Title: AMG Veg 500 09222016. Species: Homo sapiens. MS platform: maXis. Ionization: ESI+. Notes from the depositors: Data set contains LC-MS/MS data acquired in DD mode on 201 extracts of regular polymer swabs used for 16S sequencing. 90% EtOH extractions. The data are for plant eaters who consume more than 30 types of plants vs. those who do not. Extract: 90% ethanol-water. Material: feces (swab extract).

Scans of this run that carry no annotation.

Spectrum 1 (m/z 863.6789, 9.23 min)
85.1008,4.2
95.0860,3.3
109.1027,2.1
227.2009,93.3
228.2052,15.0
255.2321,62.5
256.2386,11.7
271.2254,2.4
283.2639,51.4
284.2650,9.3
311.2950,100.0
312.2976,22.1
313.2964,2.4
597.4317,2.0

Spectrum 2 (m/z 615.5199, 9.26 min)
86.1052,4.3
109.1035,4.2
121.1014,2.3
123.1199,2.5
145.0944,2.6
159.1198,8.2
201.1695,4.5
227.1098,3.2
227.2017,100.0
228.2045,11.6
255.1682,2.6
255.2332,62.9
256.2296,4.9
283.2646,76.7
284.2666,14.9
307.3228,7.0
308.2903,2.5
311.2919,3.9
357.2797,34.0
358.2924,7.3
612.4938,3.4
613.3300,2.7

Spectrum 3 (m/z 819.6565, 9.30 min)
227.2024,100.0
228.2046,18.0
255.2330,56.4
256.2355,10.3
283.2647,60.9
284.2685,10.2
311.2962,99.3
312.2989,19.8
313.3049,2.8

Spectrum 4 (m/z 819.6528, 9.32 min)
227.2014,100.0
228.2045,12.8
255.2325,41.1
256.2366,7.5
283.2643,40.5
284.2663,8.9
311.2950,83.5
312.2997,19.8
313.2985,2.3

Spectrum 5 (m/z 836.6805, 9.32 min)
89.0605,3.0
109.1042,2.2
111.1173,3.6
133.0875,3.0
199.1779,2.8
227.2012,87.1
228.2043,11.7
255.2327,47.6
256.2329,8.7
283.2632,61.7
284.2694,29.7
286.2811,4.9
310.2794,2.2
311.2942,100.0
312.2968,26.6
313.2982,7.8
328.2909,2.9
381.2737,2.2
695.4617,3.7
734.9102,2.2
835.0903,2.2
836.6783,55.2

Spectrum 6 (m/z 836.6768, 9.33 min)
137.1335,5.1
147.1378,4.1
181.8582,4.4
194.0944,4.9
199.1678,4.6
227.1991,100.0
228.2041,23.5
255.2299,55.8
256.2397,16.4
283.2634,71.5
284.2657,28.7
311.2932,85.9
312.2983,49.3
313.2889,5.5
389.3273,5.2
557.3698,9.5
558.3743,4.3
613.4229,5.2
820.7079,4.4
833.4794,6.5
835.1127,4.2
836.6748,71.7

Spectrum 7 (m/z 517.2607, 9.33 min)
152.0052,7.0
194.0880,7.3
257.2377,6.8
274.1390,6.4
322.2510,6.4
401.1883,7.7
402.1772,12.7
417.2056,8.0
418.2112,7.4
430.2186,14.6
444.1902,7.1
457.1971,6.7
460.2227,7.4
473.1912,11.7
474.2050,7.6
485.2155,6.8
487.1969,8.8
488.2134,15.1
489.2276,12.0
502.2298,9.2
515.4240,8.2
517.2581,100.0

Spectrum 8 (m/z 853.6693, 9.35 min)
107.0813,0.9
131.0815,0.9
160.1136,0.9
283.2579,1.8
284.2685,2.0
311.2946,2.7
312.2987,1.8
313.3018,3.2
439.4000,0.9
569.3973,1.3
597.4337,2.2
697.4950,1.0
752.5300,1.0
809.0105,1.0
836.7050,1.2
849.5370,1.4
849.6537,1.2
849.7092,1.5
850.6942,1.7
850.7451,1.2
851.6499,3.2
853.6692,100.0

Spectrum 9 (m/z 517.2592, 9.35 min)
180.0826,6.8
244.2144,8.9
374.1517,11.5
375.1684,7.7
389.1751,8.9
401.3780,7.1
402.1855,15.5
403.1891,17.1
416.1921,6.5
418.1972,11.9
429.2171,7.6
457.1610,7.7
461.2673,14.0
473.1878,6.8
474.2123,9.5
481.0286,6.9
487.2168,11.8
488.2179,61.6
489.2447,11.6
502.2421,16.5
515.4387,9.8
517.2581,100.0

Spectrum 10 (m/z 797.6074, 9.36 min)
227.2024,0.5
255.2322,1.1
283.2651,1.8
284.2667,1.6
312.2994,0.6
541.3730,0.5
793.6557,1.1
794.6796,0.6
797.6097,100.0

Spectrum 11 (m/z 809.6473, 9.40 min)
151.0710,1.1
154.0557,0.9
182.1586,1.1
197.0898,0.7
231.0924,0.7
283.2698,0.9
284.2568,0.9
285.2644,1.2
311.2971,2.5
312.2866,1.0
391.1992,0.8
434.2430,1.0
535.2625,1.1
546.5095,0.9
593.3235,0.8
750.3275,0.8
753.8161,0.8
772.2455,0.7
805.6991,0.8
806.6829,2.5
807.2371,1.0
809.6481,100.0

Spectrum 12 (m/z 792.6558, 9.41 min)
85.1021,4.6
87.0445,6.4
123.1235,7.0
139.0825,4.7
181.0624,4.7
225.1900,5.3
227.2005,68.4
228.2042,10.5
255.1889,4.9
255.2341,44.6
256.2396,11.1
283.2640,69.4
284.2704,20.4
285.2741,6.8
300.7751,3.9
301.2574,3.9
311.2939,100.0
312.2950,39.1
313.2967,7.0
569.4360,4.0
680.9407,4.7
792.6496,36.2

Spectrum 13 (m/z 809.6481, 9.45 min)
154.0540,1.4
266.2741,1.5
283.2576,2.8
284.2689,1.1
311.2962,2.5
312.2928,1.8
313.2967,1.9
422.7734,1.5
526.3249,1.1
633.6478,0.9
663.8361,1.0
730.9326,1.3
774.5898,0.8
799.2549,1.0
805.8056,0.7
806.6638,0.5
807.2087,0.7
807.6747,1.1
808.0525,1.0
808.0974,1.3
809.6463,100.0

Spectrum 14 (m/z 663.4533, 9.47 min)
147.1182,3.1
233.0355,3.7
251.0480,10.9
307.1145,3.3
327.0784,22.8
328.0806,5.7
383.1415,32.2
384.1466,7.3
439.2039,45.1
440.2076,14.1
495.2657,48.5
496.2711,10.1
497.2716,3.0
551.3282,34.0
552.3342,9.8
607.3912,86.3
608.3944,27.3
609.4030,4.5
663.4525,100.0

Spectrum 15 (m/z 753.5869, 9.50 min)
98.0932,1.0
166.0968,1.8
173.1039,1.0
175.1382,1.6
227.1938,1.2
255.2364,2.3
275.2003,1.3
309.2789,1.0
311.3023,1.8
368.2287,1.1
395.2796,0.8
516.3971,0.8
525.3877,1.0
572.5353,0.9
695.5806,1.1
696.1122,1.0
733.5997,0.8
741.9123,0.9
745.6503,1.3
747.6245,0.9
750.5825,1.0
753.5826,100.0

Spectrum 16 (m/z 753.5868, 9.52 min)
86.9472,1.5
95.0853,1.0
147.0445,2.0
147.1173,1.0
151.0755,1.0
162.1331,0.8
174.1379,0.8
176.1336,1.0
250.0618,1.1
255.2087,1.6
255.2336,1.5
309.2818,1.9
312.2985,1.1
380.2481,1.5
469.3136,1.3
570.5504,0.9
694.5725,1.7
727.5766,1.0
737.5732,1.0
749.6085,0.9
750.6432,1.1
753.5842,100.0

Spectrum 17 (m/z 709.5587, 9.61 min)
83.0534,1.0
87.0442,1.4
109.1024,1.6
143.0853,1.1
154.1245,1.5
173.1324,1.4
298.2736,1.4
312.3065,2.3
427.2741,1.6
467.3487,1.5
471.3018,0.9
637.5415,0.9
695.2789,0.8
696.5964,0.9
705.5472,1.2
705.6071,1.0
706.4361,1.6
706.4805,1.8
706.6223,1.6
707.4546,2.4
707.5947,1.7
709.5610,100.0

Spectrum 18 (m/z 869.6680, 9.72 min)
198.0908,1.1
231.2176,1.1
254.1220,0.7
256.2455,0.9
283.2616,5.3
284.2675,5.3
311.2935,0.7
312.3009,0.7
313.3098,1.1
611.8395,1.0
701.3950,1.0
796.6107,1.0
865.7100,2.4
866.0585,1.1
866.5807,1.0
866.7313,2.6
867.1535,0.8
867.5061,0.8
867.5377,0.8
867.6910,2.5
867.8148,0.8
869.6689,100.0

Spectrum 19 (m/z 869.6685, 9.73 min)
221.1431,0.6
255.2301,1.1
283.2627,3.7
284.2637,3.1
396.2194,0.5
451.8529,0.7
478.3737,0.6
531.3942,0.6
613.4260,0.6
614.4300,0.9
741.1217,0.5
776.6724,0.6
847.9192,0.6
865.7145,1.8
866.7102,0.9
867.1262,0.6
867.6763,2.5
869.6689,100.0

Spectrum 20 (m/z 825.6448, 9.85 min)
197.1143,1.1
283.2645,2.4
284.2705,0.9
569.3908,0.5
569.4203,0.6
821.6628,0.5
821.7060,0.7
821.9326,0.8
822.7059,1.5
823.5262,0.7
825.6453,100.0

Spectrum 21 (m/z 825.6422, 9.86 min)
283.2642,1.9
284.2687,1.5
342.4241,0.5
821.6899,0.6
822.6802,1.0
825.6431,100.0

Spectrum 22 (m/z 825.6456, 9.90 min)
81.0352,1.6
121.9862,0.7
186.1127,0.9
283.1923,0.9
283.2606,2.3
284.2698,3.0
300.0913,0.6
310.2720,0.6
312.3018,1.1
408.9060,0.6
668.6705,0.6
677.4592,0.6
821.5261,0.7
821.5848,0.8
821.6375,1.0
821.6891,1.5
822.2266,0.6
822.6940,2.2
823.2131,0.8
823.3600,0.6
823.6761,1.9
825.6429,100.0

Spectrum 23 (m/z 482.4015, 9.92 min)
85.0314,3.2
85.1018,3.1
119.0767,11.3
158.0953,4.7
174.0882,3.2
188.1148,5.4
211.0848,3.4
222.1496,3.7
265.2590,3.6
268.2240,4.5
335.1436,3.8
335.7687,5.6
340.2477,4.7
364.3181,3.6
425.3992,5.0
435.3889,8.4
436.3910,4.7
437.3983,8.2
464.3899,73.5
465.3944,25.4
480.4246,4.9
482.4000,100.0

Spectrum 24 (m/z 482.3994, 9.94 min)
95.0856,3.6
107.0904,3.8
119.0807,3.5
215.1878,4.0
275.9255,3.1
280.2689,4.0
282.1666,4.6
322.2517,7.8
336.2350,3.1
337.2395,2.8
350.2953,3.1
393.3455,2.8
434.3851,2.9
435.4016,3.3
436.4032,4.8
437.3881,3.5
464.2557,3.2
464.3904,85.9
465.3970,32.7
466.3924,5.1
480.4330,3.7
482.4024,100.0

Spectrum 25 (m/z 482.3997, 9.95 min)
87.0475,4.3
93.0721,3.3
97.1033,7.3
119.0800,3.8
137.1321,3.6
147.1165,4.7
158.0990,3.5
202.1278,3.6
229.1635,3.2
282.2234,4.5
378.3093,5.8
420.3614,5.0
435.3865,11.1
436.3975,7.3
464.2083,3.2
464.3910,75.4
465.3951,26.9
466.3958,8.8
479.4294,4.1
480.4294,4.1
480.4769,3.3
482.4005,100.0

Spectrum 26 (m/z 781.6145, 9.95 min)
81.0720,0.9
83.0909,1.1
123.1192,0.7
167.0705,0.6
177.1658,0.9
184.1149,1.0
221.1753,0.9
225.9322,0.8
254.2766,1.1
266.3021,0.7
283.2685,2.7
284.2684,0.8
291.2151,0.7
293.2566,0.8
310.2806,1.2
311.2959,1.2
349.2589,0.8
392.2558,0.6
517.2916,0.9
635.3649,0.7
762.4198,0.8
781.6188,100.0

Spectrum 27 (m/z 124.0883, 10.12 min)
90.9322,5.7
107.0616,5.0
124.0881,100.0

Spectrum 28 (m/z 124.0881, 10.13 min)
83.0607,3.9
107.0621,5.0
124.0894,100.0

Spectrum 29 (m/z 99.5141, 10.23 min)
82.0148,4.7
87.0061,16.4
88.0048,25.7
92.9500,7.3
96.0102,16.1
97.0117,100.0
97.1313,5.4
98.0124,6.4

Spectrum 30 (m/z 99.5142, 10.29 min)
74.9381,2.4
77.9985,5.9
87.0060,100.0
87.0425,2.7
87.8662,2.1
88.0067,18.5
88.0257,3.9
90.9496,11.1
90.9894,2.6
96.0106,87.3
97.0115,93.5
97.0471,2.7
97.0916,2.4
98.0091,14.7

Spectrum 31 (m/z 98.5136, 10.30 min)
78.0001,4.8
86.0088,33.1
87.0068,100.0
90.9473,5.7
95.0117,24.2
95.0332,4.1
96.0112,90.1
96.0661,3.8
96.9767,4.2
97.0122,55.5

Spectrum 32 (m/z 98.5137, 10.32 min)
86.0094,10.2
86.9651,2.7
87.0064,64.4
88.0054,4.8
90.9491,6.6
92.9489,3.1
95.0122,4.4
95.0347,5.9
96.0116,100.0
96.1022,4.4
97.0114,33.4

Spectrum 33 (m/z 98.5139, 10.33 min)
78.0024,15.0
81.9338,3.7
86.0085,11.8
87.0055,100.0
89.9521,6.0
93.8981,3.0
95.0125,15.7
96.0119,46.3
97.0104,17.1

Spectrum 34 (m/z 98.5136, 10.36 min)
87.0057,96.0
87.9615,2.5
90.9501,11.9
96.0110,100.0

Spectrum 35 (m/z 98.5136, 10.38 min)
78.0013,13.8
87.0060,100.0
90.9500,16.0
95.0145,13.0
95.0400,6.7
96.0116,89.2
96.1316,20.1
97.0085,19.0

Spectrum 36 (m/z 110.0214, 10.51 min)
86.0118,23.3
87.0060,100.0
95.0143,40.5
96.0092,32.8
96.1304,5.2
99.9521,10.3
100.0200,22.0
105.0153,37.5
110.0230,15.5

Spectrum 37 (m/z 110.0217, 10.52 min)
87.0068,79.7
96.0102,100.0
97.0303,28.7
98.0150,18.9
105.0170,21.7
106.0168,25.9

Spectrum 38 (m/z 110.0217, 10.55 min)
86.0081,14.2
87.0062,100.0
88.0822,5.4
92.9528,12.3
95.0142,31.8
96.0123,70.5
96.1253,9.6
105.0132,13.0

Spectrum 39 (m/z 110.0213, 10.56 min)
77.0042,4.5
86.0096,18.1
87.0055,85.9
87.0521,5.4
95.0126,6.5
96.0110,100.0
99.0149,24.6
102.8627,2.5
105.0140,17.2

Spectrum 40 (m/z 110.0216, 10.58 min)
78.0011,33.4
86.0087,12.1
87.0059,100.0
95.0143,9.4
96.0117,87.1
96.0489,4.9
96.0756,11.6
98.0133,7.3
99.0113,4.6
99.9503,13.5
100.9478,4.9
103.9587,12.9
105.0146,34.2

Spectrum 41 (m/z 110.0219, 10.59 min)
75.0188,19.0
86.0088,15.6
86.8816,9.7
86.9396,15.2
87.0054,100.0
87.0276,13.8
88.9555,17.5
90.9475,11.9
96.0118,62.8
98.0194,13.8
99.0182,39.0
105.0134,15.2
106.0162,17.8
107.0136,15.2

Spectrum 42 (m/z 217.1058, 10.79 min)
91.9544,4.2
92.8996,8.4
110.9136,7.1
113.9615,4.2
117.9688,9.0
125.1297,8.7
128.9529,6.1
131.9522,12.1
131.9736,17.2
139.0198,11.1
146.9521,11.3
147.9857,9.8
149.9773,6.6
151.9388,11.1
165.9585,7.1
169.9441,5.0
179.8853,6.9
180.1501,6.1
189.9570,6.6
193.9846,7.4
194.9355,5.3
217.1069,100.0

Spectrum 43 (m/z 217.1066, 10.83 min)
108.9564,5.1
123.9480,10.7
132.9568,13.0
140.9815,13.0
148.9910,10.2
155.8722,15.3
166.9437,9.3
169.9456,18.6
176.9092,16.3
193.9734,13.0
195.0216,17.7
202.9612,17.7
217.1049,100.0

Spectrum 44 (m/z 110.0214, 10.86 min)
81.0300,16.3
87.0067,100.0
95.0133,33.3
96.0107,84.9

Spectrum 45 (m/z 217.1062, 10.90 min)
83.0481,9.7
88.9560,16.7
105.9388,17.6
111.0448,15.0
113.9632,29.1
119.9511,22.9
131.9781,15.9
133.9312,9.3
147.9839,17.2
153.9590,10.6
169.9494,15.4
173.0804,7.9
174.1833,13.2
177.9777,16.3
178.9227,10.6
192.9630,15.4
198.1881,7.5
212.9348,14.5
217.1067,100.0

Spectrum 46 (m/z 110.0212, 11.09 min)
77.9995,8.2
86.0073,13.1
87.0062,100.0
90.9511,13.9
95.0132,19.5
96.0111,93.3
99.0132,12.4
99.9415,12.0

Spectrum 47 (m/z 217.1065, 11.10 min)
85.1012,10.6
88.9545,10.2
110.9075,8.9
114.9878,17.1
129.1450,10.2
133.9321,7.7
140.9852,15.9
146.9669,23.2
156.1019,11.8
157.0308,10.2
161.9668,11.4
162.9376,11.8
167.9560,14.2
168.9931,14.6
173.0765,4.5
184.9860,8.5
187.9184,6.5
207.0494,12.2
209.1826,6.9
217.1064,100.0

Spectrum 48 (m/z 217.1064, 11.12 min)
101.9452,15.1
102.9496,12.8
105.9404,16.3
123.0205,19.0
124.0294,14.3
142.0777,9.7
146.9632,12.4
147.9712,12.4
149.9616,11.6
169.9445,10.5
174.9462,10.9
187.9762,12.0
188.9784,19.0
193.9610,7.0
207.9891,10.1
217.1041,100.0

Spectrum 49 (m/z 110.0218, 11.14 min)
86.0084,25.1
87.0066,100.0
90.9503,10.4
95.0149,12.3
95.9968,10.9
96.0118,78.0
105.0178,17.4
105.0774,10.9
106.0147,9.7
107.0218,7.5

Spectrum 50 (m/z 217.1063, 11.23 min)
78.0336,8.8
84.0855,10.2
126.9737,5.0
129.9502,7.1
133.9329,18.8
138.0941,6.7
141.0736,5.4
151.9384,18.3
157.9670,8.3
159.9757,7.1
175.1003,6.2
177.0072,4.2
184.9607,7.3
192.9344,5.8
194.0921,7.5
194.9916,5.0
199.9708,6.0
205.9389,11.2
217.1060,100.0

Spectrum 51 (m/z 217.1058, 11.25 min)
84.9597,11.0
92.9028,12.4
100.9923,14.7
113.9656,15.1
147.9763,11.9
149.9963,9.6
151.9401,37.2
159.0962,18.3
161.0025,15.1
175.9710,17.4
182.9063,20.2
184.9846,11.5
185.9620,14.2
187.9206,5.0
188.9780,18.3
192.9122,11.0
193.9799,17.9
205.0980,19.3
217.1062,100.0

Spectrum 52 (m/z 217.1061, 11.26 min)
112.9566,10.9
113.9644,6.7
126.9744,8.5
128.9572,7.2
129.1031,11.9
131.9899,9.0
154.9797,5.2
165.1096,8.7
174.1926,7.0
174.9594,11.4
175.9551,7.2
217.1052,100.0

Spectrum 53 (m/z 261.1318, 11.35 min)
162.9218,10.8
173.9949,7.2
174.1587,4.7
197.0582,17.6
198.1878,14.0
206.1165,11.2
208.8804,8.3
219.0892,13.3
224.9287,11.2
239.8867,7.6
239.9426,11.9
245.1924,15.1
258.8618,11.5
261.1347,100.0

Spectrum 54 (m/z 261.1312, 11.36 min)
86.0984,4.7
113.0715,12.1
113.9642,3.8
121.0063,8.1
132.0617,8.5
145.1064,4.9
146.9738,4.3
152.9267,5.1
163.1524,6.9
190.9735,8.1
226.8973,4.7
230.1490,10.5
256.1770,5.1
259.1154,11.3
259.1799,7.3
261.1309,100.0

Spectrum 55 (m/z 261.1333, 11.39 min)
93.0661,8.2
166.9879,8.0
174.0735,10.9
183.1043,9.9
202.1249,8.0
207.1378,10.2
211.1148,4.8
212.0994,7.0
231.2582,7.3
237.9358,6.5
243.8410,5.3
259.1207,11.9
261.1315,100.0

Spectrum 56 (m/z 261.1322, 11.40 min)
123.0826,10.2
131.9751,5.2
190.0748,9.3
200.2039,13.0
206.9112,6.5
243.9160,5.6
251.1896,9.9
259.1129,17.9
261.1333,100.0

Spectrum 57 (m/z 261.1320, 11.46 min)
102.0908,10.0
117.0691,4.5
123.1179,11.8
169.1711,14.9
206.0420,9.0
207.1870,9.0
241.2775,12.1
241.9988,9.0
261.1336,100.0

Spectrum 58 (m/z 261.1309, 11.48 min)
87.0438,13.7
133.0771,8.9
193.1029,6.1
193.2086,5.4
200.1915,13.7
261.1307,100.0

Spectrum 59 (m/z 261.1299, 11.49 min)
81.0729,10.7
82.0659,12.2
105.0670,7.4
123.1201,14.5
159.1011,10.1
206.8725,8.9
261.1288,100.0

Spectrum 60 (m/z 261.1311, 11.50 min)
93.0658,8.9
97.1008,9.1
128.0746,10.7
164.9069,7.1
229.1544,8.1
230.0533,9.6
231.7974,13.7
243.2961,3.8
259.1196,7.6
261.1335,100.0

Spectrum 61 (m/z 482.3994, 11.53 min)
80.0502,4.2
118.9714,4.0
135.1239,4.9
144.1043,6.6
184.0730,8.9
273.2376,3.8
283.2275,7.8
336.2231,5.4
339.2883,7.1
340.3093,5.1
350.2874,5.4
368.2990,4.1
392.3410,4.9
400.0211,4.6
411.1932,4.6
435.4050,4.0
436.4272,4.9
464.3885,93.0
465.3931,29.1
466.3949,6.3
476.7964,4.1
482.4000,100.0

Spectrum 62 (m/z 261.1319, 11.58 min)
79.0559,8.6
128.0634,5.2
147.1118,8.4
259.0890,8.8
261.1313,100.0

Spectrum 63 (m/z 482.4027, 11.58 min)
118.0628,5.3
119.0794,5.3
148.1265,3.5
159.0826,3.6
171.0967,3.4
216.1664,4.3
218.1299,3.7
267.2039,3.6
310.2237,5.0
336.2328,5.3
337.2390,7.2
339.2902,6.2
351.2825,3.7
378.2797,3.6
424.3932,4.3
435.3865,8.2
436.4005,7.9
464.3893,84.6
465.3934,28.2
466.4012,3.9
480.3899,8.1
482.4007,100.0
